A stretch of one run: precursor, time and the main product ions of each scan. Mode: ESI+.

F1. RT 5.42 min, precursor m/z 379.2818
| mz | rel. int. |
| ---: | ---: |
| 379.2830 | 100 |
| 362.2450 | 11 |
| 173.8603 | 5 |
| 151.8446 | 5 |

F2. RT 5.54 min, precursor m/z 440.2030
| mz | rel. int. |
| ---: | ---: |
| 440.1989 | 100 |
| 436.5265 | 13 |
| 309.0884 | 12 |
| 211.7540 | 12 |
| 155.0100 | 16 |
| 137.0574 | 16 |
| 135.1170 | 19 |
| 123.0417 | 39 |
| 107.0855 | 13 |

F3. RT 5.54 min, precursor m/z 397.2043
| mz | rel. int. |
| ---: | ---: |
| 209.0786 | 26 |
| 123.0417 | 7 |
| 119.0856 | 100 |
| 95.0855 | 8 |

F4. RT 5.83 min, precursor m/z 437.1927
| mz | rel. int. |
| ---: | ---: |
| 437.1931 | 100 |
| 342.1366 | 7 |
| 309.6701 | 7 |
| 303.1183 | 11 |
| 232.9354 | 7 |
| 210.1856 | 11 |
| 132.0820 | 7 |
| 107.0859 | 6 |
| 81.0698 | 8 |

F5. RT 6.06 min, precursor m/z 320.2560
| mz | rel. int. |
| ---: | ---: |
| 320.2566 | 100 |
| 274.3064 | 6 |
| 109.1017 | 5 |
| 65.0488 | 5 |

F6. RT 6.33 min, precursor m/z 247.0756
| mz | rel. int. |
| ---: | ---: |
| 247.0757 | 100 |
| 124.0871 | 13 |
| 81.0187 | 1 |
| 54.8964 | 1 |

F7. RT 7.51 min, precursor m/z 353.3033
| mz | rel. int. |
| ---: | ---: |
| 353.3029 | 100 |
| 336.2982 | 10 |
| 335.2942 | 13 |
| 321.1137 | 4 |
| 295.1519 | 6 |
| 230.1404 | 6 |
| 209.0786 | 6 |
| 193.0836 | 5 |
| 181.0839 | 5 |
| 123.1166 | 3 |
| 123.0416 | 11 |
| 121.1008 | 6 |
| 109.1012 | 8 |
| 95.0855 | 10 |
| 81.0700 | 10 |
| 80.9480 | 8 |
| 71.0859 | 4 |
| 69.0704 | 6 |
| 67.0546 | 5 |

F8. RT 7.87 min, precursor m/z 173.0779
| mz | rel. int. |
| ---: | ---: |
| 173.0795 | 100 |
| 150.0145 | 10 |
| 149.9406 | 24 |
| 100.0245 | 16 |
| 90.9032 | 8 |

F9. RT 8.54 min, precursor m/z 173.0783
| mz | rel. int. |
| ---: | ---: |
| 173.0792 | 100 |
| 149.9403 | 14 |
| 145.1008 | 7 |
| 131.9300 | 7 |
| 95.0853 | 6 |

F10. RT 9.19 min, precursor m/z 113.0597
| mz | rel. int. |
| ---: | ---: |
| 113.0596 | 100 |
| 95.0857 | 31 |
| 95.0601 | 15 |
| 95.0493 | 19 |
| 85.0650 | 17 |
| 85.0512 | 15 |
| 83.0608 | 21 |
| 72.9376 | 42 |
| 70.0656 | 16 |
| 70.0404 | 49 |
| 69.0450 | 28 |
| 69.0337 | 14 |
| 67.0547 | 48 |

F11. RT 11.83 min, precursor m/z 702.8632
| mz | rel. int. |
| ---: | ---: |
| 362.9279 | 15 |
| 294.9393 | 4 |
| 226.9517 | 100 |
| 158.9642 | 58 |
| 90.9768 | 49 |

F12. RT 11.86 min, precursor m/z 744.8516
| mz | rel. int. |
| ---: | ---: |
| 633.5010 | 4 |
| 620.3555 | 5 |
| 352.6852 | 4 |
| 336.9275 | 29 |
| 226.9516 | 10 |
| 200.9523 | 100 |
| 185.8051 | 4 |
| 158.9645 | 7 |
| 90.9766 | 8 |
| 64.9778 | 54 |

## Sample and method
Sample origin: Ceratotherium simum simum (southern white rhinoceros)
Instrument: Q Exactive
Material: feces
Health: healthy
Extract: methanol-water (1:1)
Method: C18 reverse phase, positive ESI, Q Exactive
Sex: male
Dataset: SD Zoo - Rhino fecal samples 2019
